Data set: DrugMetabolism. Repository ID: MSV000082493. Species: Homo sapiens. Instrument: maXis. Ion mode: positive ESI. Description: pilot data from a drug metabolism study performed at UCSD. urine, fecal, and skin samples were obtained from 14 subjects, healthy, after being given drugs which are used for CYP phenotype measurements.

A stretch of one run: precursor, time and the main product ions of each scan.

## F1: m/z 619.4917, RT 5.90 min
619.4905 999
617.4755 340
616.4639 27
540.0052 16
340.2536 51
339.2499 228
337.2350 47
335.2177 7

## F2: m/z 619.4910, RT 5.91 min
619.4906 999
617.4764 213
616.4584 20
540.0057 15
477.9865 6
341.2579 7
340.2538 52
339.2497 252
338.2389 15
337.2353 41
303.2283 7

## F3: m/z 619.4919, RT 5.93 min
619.4918 999
617.4750 206
616.4631 18
540.0065 11
340.2530 52
339.2503 236
338.2389 12
337.2358 36

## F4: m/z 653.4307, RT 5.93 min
653.4276 358
651.4133 136
650.4294 35
621.4414 49
560.3351 26
395.1918 59
394.2040 64
393.1952 326
392.2004 183
391.1977 999
390.1859 75
389.1775 105
388.2157 36
377.1805 29
375.1898 98
374.1904 119
373.1866 397
372.1747 71
371.1746 140
356.2904 27
353.1633 28
338.1812 30
337.1600 35
311.1451 26
301.0884 43
299.2607 82
289.0879 31
285.1042 41
281.2417 68
263.2386 52
253.0910 52
251.2306 31
245.2274 50
139.0385 35
137.0926 26
81.0326 26

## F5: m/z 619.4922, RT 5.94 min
619.4916 999
617.4752 153
616.4626 23
540.0020 9
341.2592 6
340.2551 40
339.2507 192
338.2408 8
337.2353 24

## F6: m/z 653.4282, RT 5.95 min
653.4331 553
651.4147 154
650.4918 37
619.4396 74
542.3700 32
474.3233 32
414.2080 45
394.1952 59
393.1977 425
392.2065 132
391.1981 999
389.1826 98
375.1805 105
374.1961 60
373.1853 359
371.1726 202
359.1686 32
338.3393 30
337.1701 49
315.1496 52
301.0908 42
299.2605 95
285.1187 32
283.1125 36
281.2524 100
281.1005 35
262.0340 42
257.0672 39
247.1003 37
245.2232 37
241.0453 32
201.0422 61
185.0205 52
169.0183 36
165.0207 29
157.1224 34

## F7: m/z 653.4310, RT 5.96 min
653.4267 391
651.5228 44
651.4618 33
651.4107 82
650.4747 37
621.4524 44
531.4947 27
410.2175 22
395.1975 70
393.1945 228
392.1986 165
391.1985 999
391.1075 33
389.1836 48
388.2014 56
377.1870 31
375.1822 163
374.1772 50
373.1892 284
373.1102 40
372.1778 23
371.1733 94
301.0988 27
299.2600 57
299.0755 23
297.2445 26
287.2495 23
281.2439 87
279.2285 22
230.0750 23
225.0952 38
199.0940 23
189.0024 34
172.9864 25
111.0769 23
105.0668 23

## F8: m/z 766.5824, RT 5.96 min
766.5741 443
629.5490 22
601.4757 34
185.0755 83
184.0724 999

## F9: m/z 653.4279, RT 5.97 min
653.4242 791
651.4203 79
618.4196 42
593.4434 39
592.3839 61
421.3679 39
413.2067 38
405.3813 38
395.2094 79
394.1969 187
393.1957 519
392.1988 399
391.1971 999
390.8048 47
390.1880 67
389.1825 175
388.1904 57
376.1789 43
375.1897 123
375.1567 94
374.1984 74
373.4496 42
373.1849 417
372.1824 68
371.1727 146
353.1623 81
335.1566 39
317.2751 42
299.2570 67
297.2536 42
281.2446 111
255.2380 43
232.1880 38
229.0452 56
181.0562 47
151.0327 38

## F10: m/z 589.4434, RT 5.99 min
589.4429 999
587.5539 113
587.4519 45
573.4808 20
558.4771 16
558.0101 14
557.4552 20
553.3561 17
537.3345 14
527.7383 22
517.4224 16
491.2716 17
454.5228 15
436.3377 14
405.3332 14
401.3253 19
387.1729 15
341.1597 15
337.2340 64
337.1717 15
319.2256 14
317.2004 18
309.2044 15
299.1404 19
298.1605 15
279.0766 17
277.2160 34
255.7351 23
251.2334 20
235.1099 19
219.0406 15
187.1451 19
172.1141 15
145.0966 18
121.1074 15
108.1069 18

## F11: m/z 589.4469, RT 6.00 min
589.4442 999
587.5565 147
587.4800 49
587.4282 17
587.3502 16
575.5123 16
575.4802 15
573.4576 28
571.4453 23
570.4355 19
557.4762 31
545.4736 16
530.9337 16
511.4442 17
460.4214 15
457.3572 22
447.3794 16
434.3329 16
430.3639 16
421.2072 23
339.2520 23
339.1656 19
337.2339 36
319.2159 39
313.2445 21
309.3295 17
306.2513 17
297.2737 16
295.1972 17
291.1232 16
287.2748 16
252.2019 33
203.1438 16
196.9446 26
189.0133 31
86.0957 17

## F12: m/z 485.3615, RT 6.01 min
485.3625 999
483.3862 50
483.3474 37
483.2451 48
465.2885 48
422.8548 34
419.4164 55
382.3693 47
326.2832 40
315.1488 60
289.2089 26
284.2640 26
280.2974 37
227.9503 47
195.0960 56
123.0452 66
80.0224 66

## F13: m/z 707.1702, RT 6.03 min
707.1716 999
705.5869 100
705.5179 22
705.3746 30
704.5753 56
703.5854 45
703.4691 21
670.2729 20
654.4470 21
652.4218 17
622.7086 16
585.0482 17
447.1163 57
445.1288 23
431.0833 27
430.0963 33
375.0989 27
373.1024 35
371.0995 64
357.0684 52
356.0682 18
355.0729 35
353.0544 18
343.0190 24
299.0881 25
298.0880 20
286.0070 17
281.0510 31
268.0074 22
226.0434 27
223.0621 38
185.0732 49
184.0749 405
127.1083 22
124.9984 16
95.9038 22

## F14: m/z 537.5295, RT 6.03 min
537.5345 558
535.4711 30
502.4841 21
501.4469 27
300.3075 34
299.3052 430
283.2833 270
282.2789 999
281.2954 341
259.1548 20
254.2474 39
253.2601 23

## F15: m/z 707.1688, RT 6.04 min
707.1675 999
705.5864 99
704.5775 49
703.5627 62
703.4827 46
677.3594 27
632.4011 26
588.0476 24
520.5132 27
448.1078 29
447.1231 47
446.1225 48
430.0949 32
429.0899 70
375.1182 25
372.1051 89
371.2136 24
371.1026 34
364.0247 26
361.0277 32
357.0716 86
355.0775 50
343.2118 26
326.3178 25
322.0850 25
299.0599 34
286.0103 31
283.0533 40
281.0541 25
267.0087 26
225.0406 24
223.0626 58
214.1387 29
184.0714 343
149.0569 30
101.0586 24

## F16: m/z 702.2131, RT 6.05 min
699.5030 49
698.0455 64
672.3992 47
663.4552 69
642.3928 32
530.2825 39
519.1477 34
500.5011 45
477.3450 32
446.1209 68
445.1138 160
435.3922 36
431.0856 52
430.0881 88
429.0872 187
388.2526 40
373.1031 73
372.1006 105
371.1068 162
359.0260 138
357.0618 65
356.0665 136
355.0700 234
339.2934 57
335.3427 32
299.0729 57
298.3396 36
297.0819 80
285.0125 38
282.0434 57
281.0542 114
269.0001 32
225.0437 57
223.0660 147
207.0298 95
184.0729 999

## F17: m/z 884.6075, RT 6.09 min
884.6099 999
882.7393 21
882.4779 95
882.2334 21
882.1265 24
881.7623 22
881.7332 21
881.4793 313
880.4772 178
831.5753 23
824.9550 27
724.5792 26
719.3469 28
717.3467 35
687.4302 23
603.2411 32
586.0452 24
575.4944 33
572.0980 23
570.4255 27
559.0279 25
546.5207 21
542.4767 22
520.3349 22
489.3333 32
453.4346 21
389.9292 30
381.3063 28
331.1529 25
307.9817 55
305.9816 320
268.9909 25
226.9461 28
220.8701 25
184.0716 29
146.9808 28

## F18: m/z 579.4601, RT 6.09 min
579.4603 999
577.4745 184
576.4675 73
562.4883 67
561.4838 182
560.4713 64
559.4789 600
542.4578 64
541.4637 143
537.5376 112
527.4775 89
525.4598 91
523.4430 63
515.4899 81
477.3915 93
450.3669 57
449.3640 61
435.3460 98
405.3702 209
403.3713 67
399.3316 56
389.3424 52
307.2629 51
293.2449 87
279.2308 61
277.2183 87
265.2170 124
259.2078 52
255.2435 57
203.1776 62
189.1629 55
189.1118 54
173.1320 94
171.0992 79
149.1308 70
135.1154 58

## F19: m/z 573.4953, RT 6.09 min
573.4979 999
571.4305 150
571.3735 105
571.3214 71
570.4319 58
560.4853 60
560.4612 70
559.4708 743
558.4642 62
557.4543 73
541.4548 243
523.4528 189
489.4767 61
478.3628 79
473.3666 65
471.4108 61
449.3770 103
445.3537 60
435.3720 73
419.3893 186
405.3729 110
391.3597 119
322.2457 62
297.2792 93
293.2517 113
281.2271 58
247.2117 76
237.1819 97
223.1325 62
174.1189 70
170.1145 90
163.1485 119
155.1032 73
153.1346 93
141.1250 62
109.1030 76

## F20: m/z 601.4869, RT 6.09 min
601.4831 965
599.4661 999
599.3955 56
598.4539 156
585.5098 45
584.4878 66
581.5110 47
580.5206 114
562.4944 71
562.4685 61
530.3528 51
457.3625 71
433.2686 48
420.3505 59
411.3857 41
337.2332 56
301.2104 39
299.2610 115
299.1995 80
281.2444 142
274.1952 40
263.2345 76
253.2607 78
225.1856 52
213.0014 47
199.1698 44
190.9020 45
179.1417 41
171.1009 106
167.1738 40
163.1139 42
157.1236 47
130.0917 39
125.1300 40
125.0956 46
122.1041 45

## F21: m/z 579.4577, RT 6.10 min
579.4612 999
577.4862 252
577.4420 95
576.5098 49
576.4630 51
562.4844 53
561.4960 170
560.4717 144
559.4677 298
545.4837 40
543.4760 77
541.4625 187
527.4916 101
513.4716 45
477.4001 38
449.3602 50
435.3510 52
420.3986 58
419.3900 46
407.3853 45
405.3763 109
404.3578 38
319.2623 43
293.2501 135
279.2397 85
277.2224 45
265.2173 74
263.2765 39
245.2378 49
231.2118 49
195.1393 41
189.1077 47
175.1336 42
161.1329 51
155.1070 71
133.1021 51

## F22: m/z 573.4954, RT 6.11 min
573.4939 999
571.4323 96
559.4753 355
557.4321 88
534.4578 59
522.4529 57
499.4697 55
478.3740 51
477.3662 47
461.3821 63
459.3843 49
405.3761 101
391.3770 51
363.2585 47
357.3557 59
335.2702 57
333.2067 69
322.2458 51
321.2441 109
297.2347 46
293.2019 50
282.2551 63
279.2247 75
274.9725 54
273.2126 54
273.1889 49
271.2363 51
252.1835 46
249.2281 108
223.1450 61
211.1537 50
187.1454 101
184.9176 46
184.1212 57
143.0938 46
97.1015 49

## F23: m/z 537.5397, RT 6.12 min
537.5381 930
535.2709 27
534.4688 73
534.4257 23
519.5259 25
515.3601 30
503.4588 27
502.3962 23
499.4626 33
497.2690 38
495.3848 23
482.4476 23
437.4166 33
408.7872 40
399.2586 25
398.8156 34
363.8007 29
314.9809 22
301.3035 28
300.3110 170
300.2538 24
299.3056 710
284.2962 42
283.2831 165
283.2508 34
282.2791 999
281.2961 447
264.2231 24
254.2448 23
208.9138 37
203.1484 26
195.0936 29
191.1753 43
183.1766 25
155.1434 21
121.0995 32

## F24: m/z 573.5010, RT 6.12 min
573.4981 999
571.4297 551
571.3862 139
559.4733 510
557.4731 156
552.4514 112
523.4541 144
513.4687 177
484.5182 141
478.3948 112
477.3882 150
435.3438 136
419.3845 183
408.7490 133
405.3748 224
391.3644 118
341.0910 118
333.2820 156
327.1845 150
315.2625 121
301.2177 141
293.2462 124
279.2381 357
277.1915 115
266.8575 144
265.2133 147
233.1377 136
205.1978 121
195.2083 106
195.1146 121
187.1494 115
181.1563 109
161.1319 124
151.1436 212
151.0466 124
133.0997 139

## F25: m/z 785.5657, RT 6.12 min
783.5706 63
782.5680 103
781.5549 58
185.0752 61
184.0726 999

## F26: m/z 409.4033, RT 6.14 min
407.3572 532
392.3959 484
389.3386 951
385.9986 500
380.7273 532
372.3406 500
363.2633 500
338.1667 661
333.1918 484
325.9461 532
306.1180 484
294.1054 645
283.1234 500
265.2889 548
248.0797 516
237.2204 612
225.0170 806
223.0954 500
213.1854 596
211.1349 661
208.1790 484
207.1056 645
189.0077 999
185.1543 500
184.0733 725
183.0168 516
181.0260 629
174.9931 532
171.0298 596
149.1288 919
143.1089 484
139.1102 677
135.1110 516
121.1025 629
107.0873 758
81.0668 580

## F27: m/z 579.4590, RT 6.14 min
579.4578 999
577.4881 131
577.4230 40
577.3747 32
576.4656 55
576.2674 37
563.5020 49
562.4971 131
561.4868 320
560.4776 129
559.4738 438
546.5063 37
545.4986 52
544.4717 65
543.4805 79
542.4669 35
541.4633 79
525.4644 61
523.4457 38
449.3690 39
435.3545 94
406.3757 40
405.3726 82
295.2335 38
293.2580 61
287.2380 34
279.2329 76
265.2171 35
263.2224 28
237.1810 40
235.2494 50
235.2074 32
199.1655 40
171.1020 37
155.1077 34
125.0916 30

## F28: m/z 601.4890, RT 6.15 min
599.4647 999
598.4424 44
581.4646 32
580.5186 69
568.3976 37
562.4859 42
527.4124 32
475.3379 36
462.3963 31
456.3087 35
453.2358 32
446.3174 30
421.8980 32
415.3498 30
353.1678 31
321.2589 44
317.2627 45
301.2176 66
299.2562 40
299.2254 36
282.2507 32
281.2440 54
262.2501 33
213.0724 33
206.0781 30
198.1525 30
194.9952 30
193.1586 79
191.1766 35
179.1430 30
173.1317 30
171.1040 31
169.1577 38
135.0772 35
98.0664 31
97.1005 52

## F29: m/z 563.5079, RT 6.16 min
561.4885 256
561.4009 76
561.3658 38
560.5172 999
559.5190 65
547.5193 118
546.4960 63
545.4933 147
543.4797 77
529.4912 101
528.4777 34
527.4739 67
525.3825 33
459.4297 48
448.4315 49
417.4088 32
391.3553 40
389.3622 31
387.3568 34
340.1292 30
335.2283 32
327.3368 34
305.2549 35
287.2291 35
281.2941 44
265.2557 35
261.2228 31
249.2453 34
233.2234 44
205.0864 30
204.1306 43
195.1433 32
185.1121 33
165.1297 30
137.1271 38
119.0825 34

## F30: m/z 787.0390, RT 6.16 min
784.5833 465
783.5700 42
619.4960 23
185.0766 69
184.0728 999

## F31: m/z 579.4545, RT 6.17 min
579.4607 999
577.4838 184
577.4077 62
576.5085 70
576.4728 69
562.4922 171
561.4839 335
560.4771 196
559.4748 518
546.4841 107
545.4901 132
543.4985 78
543.3871 85
541.4498 196
527.4771 196
525.4657 84
523.4523 119
449.3959 69
449.3640 63
436.3669 86
435.3509 115
405.3633 125
391.3564 75
351.3023 50
307.2642 56
305.2526 65
293.2407 113
282.2840 89
280.2338 52
279.2303 93
265.2146 97
263.2340 82
249.1861 51
217.1937 51
151.1469 86
125.1272 50

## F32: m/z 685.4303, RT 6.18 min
685.4319 999
683.2224 77
682.4562 109
679.3412 57
678.3736 106
653.4533 52
651.4009 60
648.4664 123
648.4016 80
647.5319 98
645.4405 86
644.5474 109
640.3585 98
629.2842 92
625.4680 75
623.4219 57
611.2651 103
590.3646 92
585.3862 80
570.2673 80
521.3552 60
506.4742 75
460.3878 69
420.2378 98
403.1983 63
380.4115 89
377.1985 100
371.1756 60
331.0146 89
319.2022 77
281.2466 123
250.2504 172
200.0250 80
184.0707 238
134.1013 69
132.1060 138

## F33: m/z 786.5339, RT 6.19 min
784.5858 597
783.5695 64
782.5667 82
619.4914 35
185.0770 48
184.0730 999

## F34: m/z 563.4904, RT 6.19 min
561.5029 324
561.3690 40
560.5185 999
559.5209 54
547.4904 59
546.4866 106
545.4883 103
543.4843 55
531.4796 37
531.3976 33
530.5034 66
529.5098 66
527.4922 97
525.4694 93
509.4635 46
419.3857 48
415.3593 56
334.1711 37
321.2130 38
305.2385 34
303.1676 33
299.3102 59
282.2765 85
277.2498 46
254.1411 33
234.2269 75
191.1411 42
189.1593 72
181.1981 33
180.1962 39
175.1470 35
165.1151 33
163.1107 42
153.1609 45
125.0950 58
83.0842 37

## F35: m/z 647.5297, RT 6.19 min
645.5626 384
645.5056 950
645.4364 605
645.3553 365
644.4606 298
628.6313 394
618.1342 298
616.4069 538
615.5416 307
614.3711 269
613.4598 307
605.3931 384
602.5869 336
599.4619 259
593.4305 279
593.2087 259
566.3561 269
560.3303 307
445.3586 279
374.1305 307
373.1971 365
368.2980 279
367.2955 999
361.1943 307
353.1666 336
342.6765 365
339.1478 279
305.3211 327
264.2732 461
263.2511 259
262.8945 346
262.2553 451
243.0455 346
175.0784 384
90.9770 279
90.0820 298

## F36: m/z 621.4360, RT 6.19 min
619.5492 35
619.4894 999
619.3297 26
618.4774 246
618.3919 22
541.4555 21
540.0040 109
455.9915 31
393.9633 20
343.2217 41
340.2529 71
339.2477 310
338.2402 26
337.2316 43

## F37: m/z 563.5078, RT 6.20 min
561.5168 539
561.3823 65
560.7147 37
560.5891 44
560.5252 999
559.5201 49
548.5179 45
548.4858 42
547.5114 47
546.4946 208
545.4958 334
545.4027 43
543.4810 56
530.4870 38
529.5027 101
527.4766 231
525.3986 36
492.9680 42
465.2274 42
461.4064 44
453.2398 58
419.3895 87
401.3283 39
328.3439 53
323.2238 39
310.3129 43
282.2758 54
271.0995 36
263.2365 42
247.2399 37
236.2432 42
203.1795 40
193.1872 40
125.1332 62
83.0846 42
81.0689 39

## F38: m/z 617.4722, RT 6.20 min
617.4775 999
615.5811 415
615.4553 227
614.3987 41
578.4615 27
559.5016 31
540.0066 154
527.4391 27
519.9957 26
503.1559 27
457.9923 40
455.9952 41
437.4387 30
342.2165 29
340.2525 40
339.2502 514
339.1711 53
338.1747 95
337.2316 180
337.1654 89
335.2197 43
325.0064 27
321.2517 39
320.1982 27
319.2078 33
317.2123 78
285.9521 29
280.2367 42
279.2312 80
267.9427 28
263.2357 30
241.0366 27
236.2343 27
229.0302 26
208.9638 27
95.0831 30

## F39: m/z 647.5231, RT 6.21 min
647.5170 999
645.5081 369
645.4374 304
644.4863 193
632.5394 72
628.5985 78
614.3689 75
613.4808 75
606.7392 101
606.3876 163
605.5160 108
599.4982 72
599.4001 98
588.5539 78
564.3723 78
563.4162 95
530.1914 69
517.3457 104
493.2803 114
491.9469 75
434.1932 101
405.3347 101
368.1139 69
367.3465 160
360.7711 104
344.7736 85
340.2529 150
339.1927 118
337.2335 78
319.1318 111
302.1118 147
265.0887 111
261.7108 78
251.0632 134
175.1025 98
131.0701 91

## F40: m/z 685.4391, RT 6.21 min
685.4351 999
683.4445 60
682.9284 87
682.4871 112
649.4111 68
648.4678 68
647.4656 89
641.5011 54
625.4194 95
620.4407 52
609.2924 66
557.3549 56
555.4285 58
521.4388 70
506.4907 68
501.4539 66
481.3199 50
421.2217 104
409.2209 52
386.1785 66
379.1658 75
374.1892 50
364.8606 50
359.0265 68
355.0715 77
351.2487 56
337.1971 52
284.8155 66
263.2323 54
254.9422 66
243.0686 66
195.0979 66
191.9057 52
184.0686 87
173.0482 60
123.0416 62
